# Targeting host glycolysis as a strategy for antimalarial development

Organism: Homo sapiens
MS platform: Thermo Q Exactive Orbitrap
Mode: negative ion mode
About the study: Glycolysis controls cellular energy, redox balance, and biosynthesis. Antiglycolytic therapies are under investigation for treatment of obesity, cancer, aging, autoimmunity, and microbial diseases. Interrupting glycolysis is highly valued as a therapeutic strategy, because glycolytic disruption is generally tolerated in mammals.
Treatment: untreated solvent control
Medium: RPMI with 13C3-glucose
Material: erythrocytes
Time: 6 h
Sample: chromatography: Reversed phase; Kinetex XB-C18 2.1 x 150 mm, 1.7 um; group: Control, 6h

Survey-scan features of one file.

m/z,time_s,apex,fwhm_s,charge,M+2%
83.023,5,1.2e6,9,-,-
60.015,6,1.6e6,10,-,-
68.012,10,1.4e6,9,-,-
75.007,10,7.5e5,6,-,-
85.003,11,8.3e5,17,-,-
74.023,11,2.2e5,6,-,-
91.028,11,1.0e5,10,-,-
136.050,11,8.8e4,4,-,-
60.016,14,1.3e6,5,-,-
134.895,14,1.1e4,14,-,-
68.012,16,1.3e6,6,-,-
83.023,17,1.2e6,3,-,-
61.987,17,5.5e5,4,-,-
74.023,17,2.4e5,6,-,-
108.019,17,1.5e5,53,-,-
87.043,17,1.4e5,25,-,-
60.015,18,1.5e6,5,1,-
91.028,19,9.8e4,19,-,-
89.023,21,5.1e5,13,-,-
60.016,22,1.2e6,3,-,-
83.023,22,1.0e6,5,-,-
85.003,23,7.3e5,8,-,-
74.023,23,2.3e5,10,-,-
136.050,23,8.6e4,8,-,-
68.012,24,1.4e6,9,-,-
83.023,24,1.1e6,3,-,-
112.984,25,6.6e5,13,-,-
60.018,28,2.5e4,4,-,-
83.023,28,1.1e6,6,-,-
60.016,30,1.4e6,9,1,-
136.050,30,8.7e4,3,-,-
83.023,33,1.1e6,6,-,-
136.050,33,8.5e4,6,-,-
152.045,33,6.1e4,37,-,-
60.018,33,2.6e4,6,-,-
112.984,35,5.7e5,6,-,-
75.007,36,7.1e5,6,-,-
60.016,37,1.3e6,3,-,-
98.023,39,6.8e5,9,-,-
112.984,39,6.1e5,9,-,-
91.028,39,1.0e5,4,-,-
83.023,40,1.1e6,3,-,-
136.050,40,8.8e4,6,-,-
85.003,42,7.6e5,6,-,-
75.007,42,7.2e5,12,-,-
74.023,42,2.3e5,8,-,-
83.023,43,1.1e6,4,-,-
203.082,44,1.8e5,25,1,-
60.015,46,1.5e6,6,-,-
136.050,46,8.6e4,4,-,-
83.023,47,1.1e6,2,-,-
60.016,49,1.2e6,6,-,-
68.012,49,1.2e6,3,-,-
61.987,49,4.2e5,5,-,-
89.023,51,4.8e5,5,-,-
83.023,51,1.1e6,10,-,-
85.003,51,7.5e5,9,-,-
74.023,51,2.3e5,10,-,-
91.028,51,9.8e4,12,-,-
136.050,51,8.7e4,8,-,-
60.016,52,1.3e6,3,-,-
75.007,52,7.3e5,11,-,-
112.984,52,5.7e5,9,-,-
235.978,52,5.3e4,16,-,-
228.204,52,1.1e4,47,-,-
137.045,55,1.1e4,8,-,-
68.012,56,1.2e6,6,-,-
60.018,57,2.5e4,6,-,-
91.028,58,9.1e4,6,-,-
136.050,58,8.6e4,5,-,-
61.019,59,1.8e4,10,-,-
118.925,61,2.5e4,6,-,-
72.991,64,4.4e5,19,-,-
124.998,64,1.0e4,12,-,-
68.012,65,1.5e6,11,-,-
83.023,65,1.2e6,6,-,-
85.003,65,8.3e5,13,-,-
89.023,65,8.0e5,13,-,-
75.007,65,7.6e5,7,-,-
98.023,65,7.1e5,20,-,-
611.144,65,3.2e5,4,1,8
65.997,65,3.1e5,43,-,-
305.068,65,3.0e5,4,2,-
109.039,65,2.9e5,11,-,-
74.023,65,2.5e5,12,-,-
108.019,65,1.5e5,12,-,-
87.043,65,1.5e5,36,-,-
354.061,65,1.3e5,4,1,-
168.026,65,7.7e4,4,-,-
338.066,65,5.4e4,4,-,-
633.126,65,2.7e4,4,-,-
306.067,65,2.4e4,4,-,-
211.928,66,9.2e4,3,-,-
210.930,66,5.8e4,3,-,-
304.060,66,1.6e4,4,-,-
134.893,66,8.1e6,3,-,-
135.893,66,8.9e5,3,-,-
132.899,66,4.0e5,3,-,-
137.890,66,2.9e5,3,-,-
259.022,66,2.6e5,3,-,-
262.032,66,1.5e5,3,-,-
203.066,66,1.4e5,3,-,-
425.080,66,1.3e5,4,-,-
138.889,66,7.7e4,4,-,-
261.038,66,7.2e4,3,-,-
60.018,66,4.0e4,8,-,-
146.044,67,5.3e6,3,1,-
195.050,67,5.0e6,3,1,-
132.029,67,4.9e6,3,1,-
92.926,67,3.0e6,2,-,-
163.839,67,8.8e5,3,-,-
165.836,67,8.2e5,3,-,-
191.055,67,6.6e5,3,-,-
165.039,67,4.8e5,3,-,-
162.841,67,4.5e5,3,-,-
160.841,67,4.2e5,3,-,-
177.039,67,4.1e5,3,1,-
162.838,67,4.0e5,3,-,-
164.838,67,4.0e5,3,-,-
133.013,67,3.5e5,3,-,-
290.088,67,2.9e5,3,-,-
167.833,67,2.8e5,3,-,-
318.076,67,2.2e5,3,-,-
102.054,67,1.7e5,3,-,-
147.028,67,1.5e5,3,-,-
166.834,67,1.4e5,3,-,-
261.028,67,1.3e5,2,-,-
211.000,67,1.2e5,2,-,-
115.002,67,1.2e5,3,-,-
99.924,67,1.0e5,2,-,-
213.007,67,9.0e4,3,-,-
193.034,67,7.6e4,4,-,-
250.093,67,7.4e4,3,-,-
171.005,67,6.8e4,3,-,-
292.043,67,6.1e4,3,-,-
229.011,67,5.7e4,2,-,-
272.088,67,5.7e4,3,-,-
505.987,67,5.5e4,2,-,-
129.037,67,4.9e4,5,-,-
219.061,67,4.6e4,3,-,-
171.040,67,4.1e4,3,-,-
152.882,68,1.1e6,2,-,-
268.801,68,1.1e6,2,-,-
150.885,68,1.1e6,2,-,-
270.798,68,7.3e5,2,-,-
131.045,68,6.1e5,8,-,-
210.841,68,5.8e5,3,-,-
104.034,68,4.6e5,5,-,-
208.844,68,4.5e5,2,-,-
154.927,68,3.7e5,3,-,-
154.879,68,3.4e5,3,-,-
189.988,68,2.4e5,2,-,-
204.003,68,2.1e5,3,-,-
156.924,68,1.2e5,3,-,-
88.986,68,7.4e4,3,-,-
89.026,68,6.3e4,3,-,-
96.920,68,1.6e6,3,-,-
284.775,68,1.1e6,3,-,-
286.772,68,7.5e5,3,-,-
282.777,68,6.9e5,3,-,-
226.816,68,4.8e5,3,-,-
168.856,68,3.5e5,3,-,-
166.859,68,3.5e5,3,-,-
224.818,68,3.4e5,3,-,-
170.853,68,1.3e5,3,-,-
108.900,69,4.1e6,3,-,-
102.955,69,3.1e6,3,-,-
110.897,69,2.8e6,3,-,-
146.982,69,2.1e6,3,-,-
104.952,69,1.0e6,3,-,-
148.979,69,6.7e5,3,-,-
149.992,69,4.2e5,3,-,-
203.020,69,4.2e5,3,-,-
112.894,69,3.8e5,3,-,-
324.793,69,2.0e5,2,-,-
258.892,69,1.8e5,3,-,-
250.860,69,1.5e5,3,-,-
248.863,69,1.4e5,3,-,-
161.993,69,1.4e5,3,-,-
205.017,69,1.4e5,5,-,-
346.840,69,1.2e5,4,-,-
260.889,69,1.2e5,2,-,-
189.004,69,1.0e5,3,-,-
174.930,69,8.9e4,4,-,-
89.023,70,2.5e7,3,1,3
116.971,70,5.8e6,8,1,33
92.033,70,5.5e6,8,-,-
127.000,70,4.6e6,10,1,-
132.945,70,2.0e6,10,-,-
272.098,70,1.8e6,7,1,-
269.087,70,1.4e6,7,1,-
112.984,70,1.2e6,4,-,-
118.929,70,1.1e6,3,-,-
157.010,70,1.0e6,3,-,-
201.037,70,8.1e5,3,-,-
134.942,70,5.9e5,10,-,-
162.956,70,4.4e5,3,-,-
275.108,70,3.1e5,6,-,-
120.926,70,3.0e5,3,-,-
204.047,70,2.9e5,3,-,-
128.958,70,2.9e5,7,-,-
160.021,70,2.2e5,3,-,-
198.974,70,2.1e5,8,-,-
184.959,70,2.0e5,3,-,-
282.936,70,1.9e5,3,-,-
356.869,70,1.8e5,4,-,-
298.910,70,1.8e5,2,-,-
272.908,70,1.7e5,3,-,-
164.953,70,1.7e5,3,-,-
288.882,70,1.7e5,7,-,-
213.048,70,1.7e5,3,-,-
274.866,70,1.5e5,3,-,-
218.994,70,1.5e5,3,-,-
370.885,70,1.5e5,4,-,-
172.985,70,1.5e5,3,-,-
200.932,70,1.5e5,5,-,-
348.837,70,1.4e5,4,-,-
280.978,70,1.3e5,7,-,-
380.913,70,1.3e5,6,-,-
290.879,70,1.3e5,6,-,-
266.834,70,1.3e5,3,-,-
264.837,70,1.2e5,3,-,-
266.963,70,1.1e5,3,-,-
194.988,70,1.1e5,3,-,-
364.811,70,1.0e5,6,-,-
372.882,70,9.9e4,8,-,-
354.911,70,9.9e4,6,-,-
256.934,70,9.3e4,3,-,-
176.008,70,9.2e4,3,-,-
190.904,70,8.1e4,8,-,-
396.887,70,7.8e4,6,-,-
300.908,70,5.8e4,5,-,-
218.042,70,9.8e6,8,1,32
215.032,70,9.1e6,7,1,32
87.007,70,6.3e6,2,1,-
295.050,70,4.4e6,6,1,34
145.060,70,2.6e6,9,1,-
305.078,70,1.8e6,3,-,-
171.026,70,1.5e6,4,1,-
71.012,70,1.1e6,2,1,-
90.017,70,1.1e6,2,-,-
128.034,70,1.1e6,4,-,-
228.071,70,8.0e5,3,-,-
225.061,70,7.2e5,3,-,-
349.105,70,5.3e5,3,1,-
216.027,70,5.2e5,3,-,-
368.982,70,4.6e5,11,-,-
124.006,70,4.4e5,6,-,-
213.016,70,3.8e5,3,-,-
365.078,70,3.6e5,3,-,-
328.058,70,3.6e5,3,-,-
180.049,70,3.3e5,3,-,-
174.036,70,3.3e5,4,-,-
344.032,70,3.0e5,3,-,-
209.004,70,2.8e5,8,-,-
122.043,70,2.7e5,3,-,-
79.955,70,2.6e5,5,-,-
386.953,70,2.5e5,10,-,-
227.064,70,2.5e5,3,-,-
125.034,70,2.4e5,32,-,-
187.000,70,2.3e5,4,-,-
296.952,70,2.2e5,7,-,-
270.082,70,1.8e5,4,-,-
466.959,70,1.8e5,3,-,-
353.008,70,1.7e5,13,-,-
267.072,70,1.5e5,5,-,-
468.956,70,1.4e5,3,-,-
291.007,70,1.4e5,4,-,-
379.011,70,1.4e5,3,-,-
476.988,70,1.3e5,3,-,-
355.005,70,1.3e5,11,-,-
136.050,70,1.3e5,4,-,-
152.045,70,1.2e5,3,-,-
378.955,70,1.2e5,6,-,-
129.018,70,1.1e5,6,-,-
186.037,70,9.9e4,5,-,-
450.986,70,9.8e4,3,-,-
452.982,70,9.6e4,2,-,-
394.985,70,9.4e4,4,-,-
548.962,70,9.3e4,3,-,-
352.115,70,9.1e4,2,-,-
386.859,70,8.9e4,9,-,-
115.030,70,8.5e4,3,-,-
372.976,70,8.5e4,11,-,-
217.011,70,8.1e4,3,-,-
482.933,70,7.4e4,3,-,-
328.135,70,7.1e4,3,-,-
131.000,70,6.5e4,4,-,-
237.091,71,1.1e8,3,1,4
319.094,71,6.1e6,3,1,4
182.065,71,4.8e6,3,1,-
335.068,71,4.7e6,3,1,8
179.055,71,4.5e6,3,1,-
311.024,71,4.1e6,5,1,39
61.987,71,3.6e6,4,-,-
235.075,71,2.2e6,3,1,27
306.076,71,2.1e6,4,1,4
321.052,71,1.5e6,3,1,8
497.171,71,1.2e6,3,-,-
513.145,71,1.1e6,3,-,-
88.039,71,1.1e6,3,-,-
164.054,71,8.8e5,8,-,-
122.974,71,8.6e5,3,-,-
161.044,71,8.2e5,13,1,-
119.033,71,7.5e5,4,-,-
113.023,71,7.2e5,4,-,-
417.071,71,7.2e5,3,-,-
242.087,71,7.0e5,3,-,-
120.037,71,6.8e5,3,-,-
116.033,71,6.6e5,4,-,-
238.089,71,6.5e5,3,-,-
223.019,71,5.8e5,16,-,-
420.164,71,5.6e5,3,-,-
401.097,71,5.3e5,3,-,-
393.027,71,4.9e5,3,-,-
417.154,71,4.9e5,3,-,-
102.026,71,4.7e5,6,-,-
238.993,71,4.3e5,17,-,-
143.034,71,4.2e5,4,-,-
74.022,71,4.1e5,4,-,-
130.061,71,4.0e5,3,-,-
475.189,71,3.8e5,3,-,-
515.048,71,3.5e5,3,-,-
499.074,71,3.4e5,2,-,-
118.049,71,3.2e5,5,-,-
491.004,71,3.0e5,3,-,-
169.011,71,3.0e5,3,-,-
403.055,71,2.8e5,3,-,-
130.049,71,2.7e5,5,-,-
377.053,71,2.5e5,3,-,-
475.029,71,2.4e5,3,-,-
387.081,71,2.2e5,3,-,-
433.045,71,2.2e5,3,-,-
571.104,71,2.1e5,3,-,-
409.000,71,2.1e5,3,-,-
131.033,71,2.0e5,4,-,-
312.926,71,2.0e5,8,-,-
224.978,71,1.9e5,6,-,-
306.981,71,1.9e5,6,-,-
61.019,71,1.8e5,6,-,-
212.064,71,1.8e5,2,-,-
149.044,71,1.8e5,3,-,-
403.000,71,1.7e5,3,-,-
418.974,71,1.7e5,3,-,-
394.929,71,1.7e5,6,-,-
315.018,71,1.7e5,3,-,-
395.023,71,1.7e5,3,-,-
410.903,71,1.5e5,6,-,-
134.044,71,1.4e5,3,-,-
85.028,71,1.4e5,6,-,-
324.090,71,1.3e5,3,-,-
188.020,71,1.3e5,3,-,-
151.051,71,1.2e5,3,-,-
434.947,71,1.2e5,5,-,-
461.014,71,1.2e5,3,-,-
322.955,71,1.2e5,8,-,-
352.944,71,1.1e5,5,-,-
199.022,71,1.1e5,6,-,-
143.020,71,1.1e5,16,-,-
184.081,71,9.1e4,4,-,-
298.949,71,8.6e4,8,-,-
328.900,71,8.6e4,6,-,-
388.984,71,8.5e4,5,-,-
412.901,71,8.2e4,6,-,-
172.021,71,7.7e4,3,-,-
243.038,71,6.9e4,5,-,-
240.080,71,6.1e4,5,-,-
94.979,72,3.4e6,2,-,-
114.054,72,1.5e6,3,-,-
101.023,72,7.7e5,7,-,-
173.103,72,2.0e5,12,-,-
254.968,72,1.8e5,6,-,-
220.082,72,1.3e5,3,-,-
404.958,72,1.0e5,5,-,-
396.926,72,6.5e4,9,-,-
388.951,72,5.4e4,10,-,-
240.952,72,5.3e4,5,-,-
116.070,72,3.6e6,3,1,-
256.059,72,3.8e5,3,-,-
174.029,72,2.9e5,3,-,-
125.016,72,2.8e5,2,-,-
296.135,72,1.8e5,3,-,-
310.114,72,1.4e5,3,-,-
258.056,72,1.2e5,3,-,-
216.946,72,6.5e4,9,-,-
89.023,73,1.9e7,7,-,-
130.086,73,1.2e7,3,1,-
92.926,73,4.5e6,5,-,-
180.065,73,1.6e6,3,1,-
188.045,73,7.8e5,3,-,-
410.221,73,7.6e5,4,1,29
138.055,73,6.9e5,3,-,-
212.090,73,6.7e5,3,-,-
148.042,73,6.7e5,3,-,-
275.054,73,5.6e5,5,-,-
612.343,73,5.4e5,3,1,-
198.074,73,5.3e5,3,-,-
313.161,73,4.5e5,2,-,-
310.150,73,4.0e5,2,-,-
204.019,73,3.4e5,3,-,-
